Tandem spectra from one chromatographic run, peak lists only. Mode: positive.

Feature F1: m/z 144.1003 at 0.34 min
101.011 = 8
115.999 = 6
117.957 = 5
121.964 = 7
125.985 = 15
134.972 = 10
135.000 = 7
144.102 = 100

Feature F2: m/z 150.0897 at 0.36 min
103.037 = 9
128.021 = 11
132.001 = 19
132.067 = 7
146.033 = 10
147.079 = 7
150.093 = 100

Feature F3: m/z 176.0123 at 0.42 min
108.997 = 38
125.001 = 44
132.006 = 45
133.991 = 33
138.950 = 53
148.008 = 24
156.961 = 58
158.003 = 67
164.062 = 26
176.009 = 100

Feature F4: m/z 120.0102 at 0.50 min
118.990 = 20
119.008 = 20
119.082 = 12
120.010 = 100

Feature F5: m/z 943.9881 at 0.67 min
195.102 = 7
281.076 = 8
558.758 = 9
628.691 = 11
640.671 = 8
690.676 = 7
693.635 = 6
710.523 = 8
711.648 = 8
725.795 = 6
736.703 = 6
739.171 = 8
746.159 = 7
752.655 = 5
765.678 = 8
778.058 = 9
786.601 = 5
789.894 = 10
797.164 = 11
803.886 = 6
842.147 = 6
844.527 = 6
866.621 = 9
888.635 = 8
898.027 = 6
907.752 = 15
923.862 = 5
943.988 = 100

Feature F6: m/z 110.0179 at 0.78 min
87.003 = 100
88.020 = 28
96.009 = 25
97.028 = 23
99.019 = 42
110.019 = 28

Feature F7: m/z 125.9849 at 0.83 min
84.959 = 100
99.000 = 4
102.969 = 27
125.982 = 7

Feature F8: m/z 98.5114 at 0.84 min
87.001 = 29
90.525 = 9
96.009 = 22
97.009 = 9
98.511 = 100

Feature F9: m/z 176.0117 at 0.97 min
125.002 = 44
132.010 = 81
134.943 = 43
141.944 = 54
158.001 = 100
158.971 = 35
160.003 = 44
170.963 = 50
176.010 = 35

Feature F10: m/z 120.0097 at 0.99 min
78.981 = 14
90.947 = 5
96.991 = 16
102.012 = 9
106.029 = 10
115.005 = 22
120.010 = 100

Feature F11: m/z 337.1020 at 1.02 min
199.783 = 6
239.935 = 8
258.869 = 7
258.904 = 10
260.842 = 8
286.906 = 10
294.915 = 8
308.853 = 4
310.361 = 9
314.815 = 9
314.861 = 8
314.905 = 11
317.927 = 10
319.847 = 9
320.897 = 11
337.100 = 100

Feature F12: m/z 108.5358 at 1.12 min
87.002 = 45
89.505 = 10
95.011 = 13
97.513 = 16
97.692 = 6
98.512 = 100
99.226 = 6
99.270 = 5

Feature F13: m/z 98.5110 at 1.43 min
87.005 = 23
87.029 = 12
96.513 = 10
98.512 = 100

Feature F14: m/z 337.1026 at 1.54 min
235.047 = 7
236.955 = 7
247.023 = 5
251.061 = 7
276.910 = 7
294.917 = 7
298.872 = 6
299.890 = 5
308.819 = 4
308.904 = 11
309.913 = 11
310.930 = 7
312.929 = 11
314.890 = 6
316.875 = 3
317.905 = 5
321.950 = 6
337.105 = 100

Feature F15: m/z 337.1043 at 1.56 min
132.983 = 4
239.935 = 6
240.943 = 4
276.915 = 12
288.876 = 6
303.976 = 9
309.907 = 4
310.947 = 9
311.866 = 6
312.924 = 30
313.865 = 6
329.919 = 9
330.905 = 4
331.912 = 6
337.102 = 100

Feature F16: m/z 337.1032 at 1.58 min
258.910 = 6
269.072 = 6
270.905 = 10
276.891 = 11
286.896 = 21
294.894 = 6
295.925 = 9
296.914 = 5
298.902 = 8
301.896 = 7
308.909 = 16
312.021 = 4
312.926 = 18
314.888 = 9
317.918 = 5
318.906 = 11
330.882 = 7
333.014 = 6
335.253 = 10
337.106 = 100

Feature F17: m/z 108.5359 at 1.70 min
87.003 = 100
96.008 = 96
98.011 = 34
100.915 = 28
103.995 = 27

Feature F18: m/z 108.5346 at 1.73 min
77.020 = 39
86.009 = 78
87.004 = 100
94.010 = 52

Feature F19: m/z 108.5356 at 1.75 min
87.001 = 69
96.003 = 64
99.008 = 18
105.011 = 100

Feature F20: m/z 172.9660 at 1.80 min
84.956 = 17
102.967 = 9
120.163 = 6
125.983 = 21
130.038 = 11
132.002 = 22
143.993 = 5
149.934 = 10
150.012 = 100
156.961 = 10
161.036 = 21
162.004 = 15

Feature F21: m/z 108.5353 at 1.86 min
87.002 = 100
95.011 = 20
96.011 = 26
105.012 = 28

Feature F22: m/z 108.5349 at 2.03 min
96.005 = 5
98.511 = 100
98.550 = 11
104.014 = 12

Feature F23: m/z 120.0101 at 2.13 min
78.981 = 10
96.994 = 36
108.014 = 8
120.010 = 100

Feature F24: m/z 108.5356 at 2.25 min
77.999 = 19
87.004 = 100
95.996 = 12
96.013 = 13
99.043 = 16

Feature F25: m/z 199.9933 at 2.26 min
84.955 = 16
96.934 = 8
106.991 = 15
115.109 = 14
140.064 = 10
146.957 = 31
154.045 = 16
158.000 = 74
158.049 = 14
158.969 = 42
173.136 = 16
174.980 = 38
175.975 = 38
176.011 = 100
176.979 = 75
178.995 = 16
180.943 = 12
181.984 = 14
184.963 = 7
190.070 = 18
194.048 = 20
194.953 = 8
194.997 = 18

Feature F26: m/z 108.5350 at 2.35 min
87.000 = 18
89.508 = 9
90.946 = 8
96.009 = 19
98.511 = 100

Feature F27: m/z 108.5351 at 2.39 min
87.006 = 51
96.008 = 49
105.015 = 100

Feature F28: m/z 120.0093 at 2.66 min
78.983 = 18
96.994 = 17
120.011 = 100

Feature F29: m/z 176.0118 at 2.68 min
115.040 = 60
133.930 = 73
134.939 = 63
147.990 = 100
152.999 = 100
164.930 = 60
176.009 = 83

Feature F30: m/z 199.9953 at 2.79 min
113.987 = 8
114.968 = 6
116.976 = 7
125.000 = 8
134.990 = 6
135.926 = 7
135.943 = 5
140.954 = 3
155.972 = 5
157.999 = 28
158.973 = 18
160.827 = 8
171.185 = 6
174.985 = 7
176.011 = 40
176.041 = 7
176.979 = 38
182.116 = 6
183.977 = 5
185.048 = 9
194.988 = 14
195.960 = 10
197.058 = 10
199.994 = 100

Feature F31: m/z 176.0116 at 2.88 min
125.001 = 70
134.941 = 70
152.017 = 56
156.952 = 54
176.011 = 100

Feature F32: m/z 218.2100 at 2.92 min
98.973 = 11
105.034 = 9
131.046 = 11
156.104 = 10
160.965 = 9
169.034 = 5
170.039 = 14
170.986 = 8
176.979 = 7
200.200 = 11
218.211 = 100

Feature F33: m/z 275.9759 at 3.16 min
170.965 = 7
172.086 = 7
180.920 = 5
193.040 = 8
198.929 = 10
206.973 = 6
211.984 = 5
212.917 = 6
213.933 = 10
226.090 = 5
229.076 = 15
229.972 = 6
229.992 = 13
230.938 = 7
232.924 = 10
234.951 = 100
235.956 = 6
252.940 = 6
257.961 = 11

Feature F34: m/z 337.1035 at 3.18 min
120.040 = 4
193.089 = 5
219.147 = 3
234.867 = 4
245.105 = 4
254.936 = 3
266.861 = 4
266.985 = 4
276.902 = 5
277.897 = 4
287.924 = 5
293.117 = 4
296.895 = 4
310.865 = 5
314.675 = 12
314.927 = 4
317.899 = 4
317.934 = 4
318.088 = 3
328.861 = 5
332.934 = 5
335.281 = 3
337.103 = 100

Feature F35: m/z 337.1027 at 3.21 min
84.959 = 4
199.142 = 6
219.943 = 4
252.904 = 3
273.049 = 4
276.914 = 7
287.020 = 4
290.891 = 4
294.917 = 13
294.985 = 3
307.085 = 5
308.800 = 3
308.902 = 9
309.877 = 7
310.879 = 4
312.996 = 5
313.091 = 4
314.933 = 4
315.877 = 4
317.936 = 5
324.380 = 3
330.199 = 3
330.879 = 3
330.929 = 5
331.074 = 4
335.126 = 4
337.105 = 100

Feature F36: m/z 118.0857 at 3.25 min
116.976 = 9
118.034 = 12
118.084 = 100
118.117 = 7

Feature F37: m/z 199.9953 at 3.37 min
121.034 = 11
125.004 = 17
140.941 = 8
140.959 = 9
150.012 = 8
157.971 = 11
157.997 = 11
158.967 = 19
167.025 = 10
167.110 = 8
174.974 = 7
175.971 = 33
176.011 = 68
176.979 = 31
177.998 = 8
185.165 = 8
194.994 = 8
199.994 = 100

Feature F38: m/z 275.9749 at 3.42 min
102.967 = 8
109.033 = 17
198.917 = 8
198.960 = 6
200.183 = 4
200.918 = 9
201.093 = 8
203.056 = 9
205.083 = 10
213.905 = 8
213.994 = 5
218.933 = 10
224.908 = 10
229.084 = 37
233.912 = 10
234.951 = 100
235.938 = 10
250.933 = 7
252.924 = 7
252.961 = 24
257.964 = 11
258.954 = 15
259.972 = 12

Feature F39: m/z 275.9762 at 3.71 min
149.979 = 12
161.007 = 9
169.925 = 10
174.986 = 17
176.937 = 10
206.899 = 12
206.982 = 9
211.073 = 9
211.974 = 10
214.060 = 9
216.965 = 12
226.084 = 10
229.992 = 21
230.935 = 13
233.910 = 11
234.951 = 100
235.951 = 9
236.941 = 9
248.004 = 10
248.957 = 10
252.961 = 66
254.934 = 9
256.935 = 11
257.139 = 11
257.970 = 17
259.082 = 9
261.934 = 14
266.931 = 10

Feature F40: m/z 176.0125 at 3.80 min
132.002 = 42
156.963 = 100
157.957 = 38
158.959 = 52
176.009 = 69

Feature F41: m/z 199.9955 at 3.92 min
106.983 = 10
122.949 = 8
140.960 = 13
151.032 = 12
158.001 = 36
158.971 = 18
158.993 = 10
168.117 = 7
174.981 = 10
175.965 = 9
175.983 = 8
176.008 = 15
176.941 = 10
176.977 = 28
181.001 = 9
181.963 = 8
184.971 = 10
185.152 = 7
192.981 = 10
194.048 = 11
194.988 = 17
195.047 = 5
195.988 = 5
199.994 = 100

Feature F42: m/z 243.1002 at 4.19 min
131.048 = 7
157.059 = 5
172.999 = 13
178.974 = 11
187.014 = 6
189.053 = 32
199.113 = 6
200.117 = 10
201.050 = 7
207.130 = 9
212.935 = 6
215.062 = 12
227.083 = 14
230.922 = 14
231.024 = 4
234.936 = 5
238.013 = 13
243.098 = 100

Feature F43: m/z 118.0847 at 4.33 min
89.062 = 5
106.993 = 12
109.000 = 7
118.086 = 100

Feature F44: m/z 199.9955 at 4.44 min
106.993 = 7
115.973 = 11
116.974 = 8
134.978 = 7
150.018 = 7
152.067 = 18
158.003 = 41
158.969 = 20
174.979 = 19
175.081 = 9
176.010 = 7
176.046 = 17
176.976 = 86
177.959 = 7
178.979 = 11
181.988 = 9
182.989 = 8
190.977 = 5
192.984 = 10
194.988 = 37
199.995 = 100

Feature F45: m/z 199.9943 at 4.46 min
112.025 = 9
114.971 = 9
124.999 = 8
140.960 = 10
149.060 = 13
157.961 = 8
158.002 = 19
158.973 = 16
160.991 = 16
170.972 = 12
175.977 = 11
176.013 = 34
176.931 = 10
176.976 = 35
181.063 = 7
181.973 = 9
184.958 = 9
194.990 = 28
199.995 = 100

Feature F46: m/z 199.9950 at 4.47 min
108.038 = 9
116.964 = 5
152.987 = 7
156.096 = 4
158.001 = 15
158.968 = 14
160.969 = 11
173.945 = 8
174.967 = 14
176.012 = 14
176.973 = 26
177.048 = 13
177.982 = 11
185.042 = 6
189.106 = 11
192.979 = 9
194.990 = 6
199.996 = 100

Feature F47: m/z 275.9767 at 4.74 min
176.938 = 10
198.933 = 8
213.025 = 8
213.050 = 7
216.943 = 13
218.917 = 6
219.067 = 5
229.992 = 12
230.121 = 4
231.017 = 13
231.935 = 7
232.921 = 7
234.911 = 10
234.950 = 100
236.944 = 5
252.958 = 45
253.004 = 8
257.965 = 47
258.929 = 8
266.901 = 7
272.120 = 10
274.268 = 10

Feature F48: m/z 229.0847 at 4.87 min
84.961 = 4
95.082 = 7
101.042 = 4
109.100 = 18
123.114 = 5
128.949 = 5
132.052 = 4
145.063 = 4
147.043 = 3
154.070 = 5
158.072 = 4
168.054 = 4
175.038 = 4
181.995 = 5
185.050 = 4
186.949 = 4
186.973 = 7
187.036 = 5
193.159 = 5
194.157 = 4
197.060 = 4
201.054 = 6
205.077 = 4
213.051 = 4
214.065 = 6
215.069 = 5
227.068 = 4
229.082 = 100

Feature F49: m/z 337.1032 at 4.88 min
104.915 = 7
160.983 = 5
240.936 = 7
250.939 = 4
261.836 = 3
274.011 = 6
276.899 = 7
278.142 = 5
282.094 = 10
289.959 = 3
290.906 = 7
291.017 = 5
292.140 = 4
293.906 = 8
294.916 = 13
295.920 = 7
298.876 = 9
299.888 = 7
308.208 = 3
308.862 = 6
308.905 = 8
312.925 = 9
315.361 = 6
317.903 = 7
328.774 = 5
337.103 = 100

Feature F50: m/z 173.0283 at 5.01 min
74.930 = 10
122.013 = 37
129.998 = 12
131.864 = 9
132.002 = 34
133.978 = 14
138.956 = 16
142.981 = 15
149.942 = 11
150.013 = 100
151.009 = 9
151.988 = 7
162.007 = 7

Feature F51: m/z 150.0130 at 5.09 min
121.066 = 8
122.019 = 10
132.000 = 6
136.044 = 10
146.034 = 13
150.012 = 100

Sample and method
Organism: Citrus sinensis
Instrument: maXis 4G
Preparation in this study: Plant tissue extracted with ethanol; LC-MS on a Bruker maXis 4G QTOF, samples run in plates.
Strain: Parson Brown
Genotype: rootstock: Sour Orange
Material: Leaf
Health: Sick
Hlb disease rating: 3
Dataset: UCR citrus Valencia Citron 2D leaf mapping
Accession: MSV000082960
